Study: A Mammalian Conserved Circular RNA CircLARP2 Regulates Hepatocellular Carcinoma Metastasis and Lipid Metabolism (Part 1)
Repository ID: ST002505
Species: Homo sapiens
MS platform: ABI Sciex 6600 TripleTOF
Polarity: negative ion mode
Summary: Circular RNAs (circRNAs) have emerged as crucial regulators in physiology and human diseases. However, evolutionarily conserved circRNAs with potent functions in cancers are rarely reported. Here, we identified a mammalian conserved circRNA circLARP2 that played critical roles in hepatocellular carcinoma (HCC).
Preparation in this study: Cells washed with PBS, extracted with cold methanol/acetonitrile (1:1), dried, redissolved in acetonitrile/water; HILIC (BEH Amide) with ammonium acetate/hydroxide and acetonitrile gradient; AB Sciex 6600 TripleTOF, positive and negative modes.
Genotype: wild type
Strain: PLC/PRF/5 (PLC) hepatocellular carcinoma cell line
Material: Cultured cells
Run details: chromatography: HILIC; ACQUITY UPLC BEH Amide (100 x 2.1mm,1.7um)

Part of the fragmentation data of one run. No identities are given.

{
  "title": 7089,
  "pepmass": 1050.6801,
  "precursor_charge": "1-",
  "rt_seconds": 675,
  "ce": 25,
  "ions": {"326.212": 1, "354.154": 2, "378.260": 1, "461.210": 2, "476.352": 1, "1050.680": 100}
}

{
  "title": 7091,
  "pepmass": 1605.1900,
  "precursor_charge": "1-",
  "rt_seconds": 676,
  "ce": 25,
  "ions": {"112.985": 100, "173.882": 4, "255.236": 7, "261.327": 3, "267.662": 3, "281.251": 12, "525.549": 4, "616.462": 4, "730.590": 5, "731.580": 8, "785.843": 3, "1085.258": 3}
}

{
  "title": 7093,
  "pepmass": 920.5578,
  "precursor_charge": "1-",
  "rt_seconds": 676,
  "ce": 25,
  "ions": {"146.961": 32, "174.956": 100, "301.907": 4, "346.680": 3, "601.196": 3, "786.739": 4}
}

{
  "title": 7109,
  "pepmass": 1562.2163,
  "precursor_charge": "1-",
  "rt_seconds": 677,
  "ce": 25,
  "ions": {"253.219": 3, "255.234": 20, "281.250": 100, "282.254": 6, "466.333": 3, "474.340": 2, "492.349": 5, "730.579": 44, "731.586": 5, "754.576": 2, "755.583": 4, "756.595": 46, "757.603": 2, "790.601": 3, "816.616": 3}
}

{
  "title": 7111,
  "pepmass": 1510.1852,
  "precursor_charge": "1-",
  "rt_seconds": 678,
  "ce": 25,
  "ions": {"79.603": 6, "82.597": 6, "123.182": 6, "124.240": 6, "156.967": 6, "255.234": 100, "255.920": 7, "272.940": 6, "281.249": 66, "301.906": 15, "305.250": 9, "416.137": 7, "453.892": 8, "466.335": 12, "704.562": 64, "730.580": 68, "764.580": 9}
}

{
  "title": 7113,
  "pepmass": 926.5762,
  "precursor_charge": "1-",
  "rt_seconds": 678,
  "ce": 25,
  "ions": {"112.985": 100, "180.973": 14, "270.732": 6, "301.948": 14, "675.776": 5}
}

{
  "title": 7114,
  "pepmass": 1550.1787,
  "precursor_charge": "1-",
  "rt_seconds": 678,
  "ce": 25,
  "ions": {"75.178": 9, "98.948": 9, "99.981": 10, "135.227": 9, "149.390": 8, "151.014": 9, "184.613": 9, "241.838": 9, "255.235": 29, "263.067": 9, "281.250": 100, "331.263": 11, "357.280": 53, "358.286": 34, "510.640": 9, "730.574": 34, "744.556": 32, "776.564": 18, "777.569": 13, "896.625": 12, "1033.735": 12}
}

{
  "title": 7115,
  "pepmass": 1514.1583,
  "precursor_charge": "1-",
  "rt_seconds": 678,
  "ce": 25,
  "ions": {"76.164": 7, "255.233": 10, "267.892": 6, "279.233": 43, "281.250": 100, "282.252": 8, "283.264": 12, "307.265": 57, "472.231": 7, "551.705": 7, "742.540": 25, "761.141": 7, "768.555": 36, "806.854": 7, "912.573": 7, "1102.533": 8}
}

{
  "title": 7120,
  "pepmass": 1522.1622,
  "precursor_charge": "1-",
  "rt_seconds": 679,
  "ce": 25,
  "ions": {"196.038": 2, "255.233": 2, "269.249": 3, "281.250": 4, "301.900": 5, "303.234": 3, "305.249": 6, "327.233": 7, "328.238": 3, "331.268": 7, "357.281": 100, "418.275": 5, "436.285": 10, "716.562": 5, "730.584": 3, "750.548": 6, "775.550": 2, "776.562": 57, "777.564": 4}
}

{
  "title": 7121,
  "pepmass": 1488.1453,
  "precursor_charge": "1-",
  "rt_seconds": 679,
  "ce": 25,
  "ions": {"79.112": 3, "212.849": 3, "253.218": 3, "255.234": 8, "279.234": 79, "281.250": 100, "283.265": 24, "307.265": 22, "464.920": 4, "478.299": 5, "480.313": 5, "722.681": 3, "742.543": 69, "743.538": 5, "1062.376": 4}
}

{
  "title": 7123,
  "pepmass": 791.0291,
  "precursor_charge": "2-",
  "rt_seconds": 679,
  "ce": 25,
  "ions": {"253.219": 6, "255.234": 36, "256.237": 5, "281.250": 100, "282.253": 17, "448.324": 3, "466.331": 8, "492.348": 3, "730.579": 93, "731.583": 47}
}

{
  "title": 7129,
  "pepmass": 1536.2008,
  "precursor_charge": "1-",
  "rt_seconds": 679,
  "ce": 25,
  "ions": {"253.218": 6, "255.234": 30, "281.250": 87, "282.254": 2, "466.332": 6, "492.348": 2, "730.579": 100, "731.581": 5, "790.602": 6}
}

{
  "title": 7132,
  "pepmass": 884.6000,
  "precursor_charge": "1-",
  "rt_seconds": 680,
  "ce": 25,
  "ions": {"112.985": 100, "183.128": 2, "281.250": 3, "331.266": 3, "332.271": 3, "824.614": 4}
}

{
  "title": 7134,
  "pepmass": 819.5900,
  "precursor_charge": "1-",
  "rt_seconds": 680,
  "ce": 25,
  "ions": {"140.011": 4, "168.043": 3, "196.038": 3, "255.234": 10, "256.236": 5, "257.228": 4, "267.234": 26, "268.237": 17, "269.250": 17, "270.252": 14, "281.250": 100, "282.253": 98, "282.288": 5, "283.260": 60, "284.267": 26, "295.266": 12, "296.270": 13, "301.219": 7, "302.224": 5, "303.236": 4, "304.239": 5, "305.250": 8, "306.254": 4, "311.276": 5, "312.281": 4, "338.317": 6, "355.266": 33, "356.269": 33, "480.308": 5, "481.315": 4, "493.347": 5, "494.352": 4, "751.557": 6, "757.613": 3, "758.597": 10, "759.593": 87}
}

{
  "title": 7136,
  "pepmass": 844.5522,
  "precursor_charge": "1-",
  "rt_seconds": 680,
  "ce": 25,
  "ions": {"112.985": 3, "168.043": 6, "224.069": 3, "241.218": 3, "253.219": 4, "255.234": 38, "267.234": 19, "269.250": 4, "279.235": 6, "281.250": 100, "283.266": 5, "293.250": 18, "295.265": 56, "307.266": 9, "309.282": 10, "321.281": 61, "327.234": 2, "335.298": 4, "357.282": 40, "418.274": 2, "436.284": 5, "480.313": 3, "520.342": 5, "776.562": 16, "784.590": 86}
}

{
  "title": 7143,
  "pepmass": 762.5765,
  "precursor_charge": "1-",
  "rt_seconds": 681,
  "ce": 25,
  "ions": {"213.853": 2, "213.873": 3, "253.218": 9, "255.234": 100, "285.261": 10, "301.218": 8, "329.250": 45, "446.307": 3, "450.302": 8, "464.316": 7, "702.548": 35}
}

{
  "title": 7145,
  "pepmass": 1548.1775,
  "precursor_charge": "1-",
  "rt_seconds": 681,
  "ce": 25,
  "ions": {"78.958": 3, "79.887": 4, "112.304": 4, "163.613": 3, "255.234": 6, "281.249": 14, "301.901": 6, "315.361": 3, "327.235": 11, "331.260": 4, "357.281": 100, "358.283": 4, "418.275": 4, "419.357": 4, "436.285": 7, "485.957": 3, "491.007": 4, "547.337": 4, "716.568": 3, "756.595": 7, "776.564": 41, "777.570": 4, "802.578": 22, "892.195": 4}
}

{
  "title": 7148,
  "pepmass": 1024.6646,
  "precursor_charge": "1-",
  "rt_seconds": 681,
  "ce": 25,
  "ions": {"85.913": 3, "170.124": 4, "289.224": 4, "1024.665": 100}
}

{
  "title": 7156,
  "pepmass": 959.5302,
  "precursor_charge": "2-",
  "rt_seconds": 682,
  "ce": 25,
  "ions": {"75.922": 4, "87.008": 48, "89.177": 4, "102.579": 4, "112.985": 6, "118.131": 5, "126.055": 7, "131.541": 5, "142.050": 18, "154.050": 7, "168.067": 7, "172.769": 4, "191.431": 4, "193.917": 5, "290.089": 100, "290.125": 8, "291.093": 9, "332.343": 4, "959.535": 16}
}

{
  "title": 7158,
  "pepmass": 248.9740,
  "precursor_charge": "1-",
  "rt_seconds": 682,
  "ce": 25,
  "ions": {"112.985": 2, "248.974": 100}
}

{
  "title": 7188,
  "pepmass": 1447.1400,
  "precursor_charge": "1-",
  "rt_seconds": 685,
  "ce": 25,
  "ions": {"140.011": 3, "227.203": 2, "255.234": 100, "256.237": 25, "281.250": 85, "282.253": 27, "436.285": 7, "462.303": 4, "674.518": 5, "675.514": 4, "700.532": 41, "701.536": 38}
}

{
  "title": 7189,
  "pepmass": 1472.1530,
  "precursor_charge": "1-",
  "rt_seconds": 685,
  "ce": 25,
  "ions": {"255.234": 76, "256.238": 5, "281.250": 100, "282.254": 6, "301.949": 4, "305.250": 7, "306.254": 5, "418.275": 4, "436.285": 5, "462.303": 6, "700.532": 60, "701.537": 5, "726.549": 2, "769.552": 2}
}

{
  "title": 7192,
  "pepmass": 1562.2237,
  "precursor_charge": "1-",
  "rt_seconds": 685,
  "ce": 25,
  "ions": {"106.735": 8, "120.043": 7, "135.200": 8, "174.912": 9, "239.245": 8, "251.158": 7, "255.234": 31, "281.250": 100, "305.250": 17, "329.250": 17, "730.580": 41, "756.591": 48, "768.553": 8, "792.566": 10, "1419.263": 9}
}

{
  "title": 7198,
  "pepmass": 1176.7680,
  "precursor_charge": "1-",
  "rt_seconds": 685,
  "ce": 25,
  "ions": {"87.008": 8, "89.024": 70, "97.029": 6, "101.024": 68, "113.024": 25, "119.034": 24, "125.024": 6, "131.034": 8, "143.035": 45, "161.045": 68, "165.867": 6, "179.056": 100, "221.066": 52, "263.077": 20, "644.600": 22, "806.649": 38, "968.721": 9, "1029.232": 6, "1130.762": 92}
}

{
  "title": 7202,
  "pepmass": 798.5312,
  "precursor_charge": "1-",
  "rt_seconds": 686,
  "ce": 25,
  "ions": {"96.959": 8, "255.235": 11, "258.862": 4, "267.235": 27, "269.250": 30, "281.250": 100, "283.266": 14, "295.266": 17, "305.251": 13, "306.254": 14, "307.256": 5, "400.176": 4, "466.297": 5, "469.281": 4, "730.540": 49}
}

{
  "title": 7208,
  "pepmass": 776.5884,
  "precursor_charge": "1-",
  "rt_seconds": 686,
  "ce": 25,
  "ions": {"78.958": 3, "140.011": 4, "196.038": 4, "229.197": 2, "241.218": 2, "253.218": 11, "255.234": 74, "269.250": 57, "281.250": 3, "283.243": 12, "285.259": 3, "303.235": 12, "327.235": 29, "328.239": 3, "329.250": 31, "331.266": 8, "357.282": 100, "418.276": 3, "436.285": 12, "446.304": 3, "464.317": 9, "466.332": 10, "478.332": 5, "716.562": 49}
}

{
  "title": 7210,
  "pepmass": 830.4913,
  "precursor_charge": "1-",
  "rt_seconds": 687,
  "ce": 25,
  "ions": {"164.927": 4, "223.965": 5, "255.234": 9, "279.233": 6, "281.250": 100, "307.263": 2, "355.266": 2, "385.194": 5, "411.206": 7, "506.327": 2, "520.239": 16, "546.254": 7, "770.573": 24, "830.488": 56}
}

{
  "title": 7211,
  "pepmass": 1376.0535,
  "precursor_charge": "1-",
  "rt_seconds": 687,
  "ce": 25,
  "ions": {"185.913": 3, "227.202": 3, "255.234": 100, "281.250": 59, "301.949": 7, "418.275": 4, "436.285": 10, "674.514": 29, "700.531": 33}
}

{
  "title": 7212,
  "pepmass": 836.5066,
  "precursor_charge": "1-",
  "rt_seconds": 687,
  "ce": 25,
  "ions": {"88.909": 3, "152.996": 4, "196.880": 3, "243.888": 4, "255.234": 22, "279.791": 4, "281.250": 67, "283.266": 36, "305.250": 100, "307.266": 10, "436.283": 6, "480.310": 5, "640.404": 4, "700.532": 40, "717.989": 3, "768.556": 45, "790.505": 6}
}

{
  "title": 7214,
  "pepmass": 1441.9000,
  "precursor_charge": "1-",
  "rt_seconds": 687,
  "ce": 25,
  "ions": {"87.008": 64, "255.235": 26, "281.251": 66, "282.257": 28, "290.089": 100, "291.090": 28, "700.534": 31, "724.880": 29, "1441.890": 44}
}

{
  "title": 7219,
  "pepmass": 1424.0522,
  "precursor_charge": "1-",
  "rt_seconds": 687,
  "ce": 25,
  "ions": {"255.234": 36, "281.250": 100, "418.276": 3, "436.286": 7, "700.532": 37, "1424.047": 3}
}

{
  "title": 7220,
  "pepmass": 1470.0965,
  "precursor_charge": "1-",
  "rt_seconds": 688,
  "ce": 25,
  "ions": {"255.234": 32, "281.250": 100, "283.266": 25, "305.250": 70, "307.265": 7, "363.430": 2, "418.275": 5, "436.283": 6, "480.316": 4, "700.533": 47, "768.559": 38}
}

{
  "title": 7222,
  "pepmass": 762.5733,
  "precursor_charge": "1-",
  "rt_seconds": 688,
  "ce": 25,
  "ions": {"253.218": 13, "255.234": 100, "265.977": 3, "285.259": 4, "329.251": 22, "464.312": 7, "702.548": 35}
}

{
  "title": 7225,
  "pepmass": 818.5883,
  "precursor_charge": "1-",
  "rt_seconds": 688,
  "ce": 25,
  "ions": {"140.011": 5, "168.043": 3, "203.188": 2, "214.943": 2, "255.127": 2, "255.232": 10, "259.244": 7, "267.233": 14, "269.250": 22, "279.236": 3, "280.235": 3, "281.250": 95, "282.253": 47, "282.288": 3, "283.258": 20, "285.260": 3, "295.265": 14, "301.219": 5, "303.234": 100, "307.266": 11, "308.270": 12, "309.279": 10, "329.250": 11, "337.315": 4, "355.269": 4, "357.283": 6, "446.307": 3, "464.316": 11, "492.355": 2, "493.352": 5, "494.344": 3, "689.731": 2, "750.547": 30, "758.592": 65}
}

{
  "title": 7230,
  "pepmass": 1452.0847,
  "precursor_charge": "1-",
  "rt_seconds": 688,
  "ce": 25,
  "ions": {"140.011": 2, "196.037": 2, "205.197": 3, "255.234": 20, "259.245": 6, "281.250": 77, "282.252": 5, "301.898": 2, "303.234": 100, "418.274": 2, "436.284": 6, "446.306": 4, "464.317": 13, "700.532": 31, "701.537": 2, "750.548": 45}
}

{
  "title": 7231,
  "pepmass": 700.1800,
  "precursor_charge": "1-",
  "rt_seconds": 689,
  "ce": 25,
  "ions": {"253.218": 3, "255.234": 25, "281.250": 100, "418.274": 3, "436.286": 7}
}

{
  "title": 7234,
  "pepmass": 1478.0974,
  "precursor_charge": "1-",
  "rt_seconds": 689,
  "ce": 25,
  "ions": {"97.079": 4, "113.981": 4, "255.234": 14, "281.250": 100, "282.107": 5, "282.253": 5, "301.951": 11, "303.234": 45, "329.250": 44, "355.261": 4, "357.285": 5, "436.286": 7, "464.319": 12, "585.901": 5, "700.532": 16, "726.548": 12, "750.542": 17, "776.564": 25, "919.133": 5, "1098.125": 4}
}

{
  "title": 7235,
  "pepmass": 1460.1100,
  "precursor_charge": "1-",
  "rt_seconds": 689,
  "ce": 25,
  "ions": {"111.046": 2, "140.012": 4, "157.024": 2, "170.117": 3, "253.216": 3, "255.234": 17, "267.236": 5, "281.250": 100, "282.253": 25, "283.258": 3, "295.266": 5, "296.272": 3, "406.466": 2, "436.284": 5, "602.413": 3, "665.851": 3, "700.532": 28, "701.537": 9, "702.541": 7, "726.554": 5, "757.557": 3, "807.609": 3}
}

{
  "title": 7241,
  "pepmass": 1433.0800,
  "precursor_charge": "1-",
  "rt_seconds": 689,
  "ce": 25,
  "ions": {"140.012": 3, "196.038": 2, "250.049": 2, "253.219": 4, "255.234": 16, "256.238": 3, "267.233": 26, "267.261": 2, "268.238": 5, "269.249": 18, "270.254": 5, "281.250": 100, "282.253": 31, "283.264": 8, "284.269": 2, "436.284": 3, "700.532": 21, "701.538": 17, "730.543": 14, "731.548": 17}
}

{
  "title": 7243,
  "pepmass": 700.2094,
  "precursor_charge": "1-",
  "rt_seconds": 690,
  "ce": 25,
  "ions": {"253.219": 4, "255.234": 19, "281.250": 100, "418.274": 3, "436.285": 8}
}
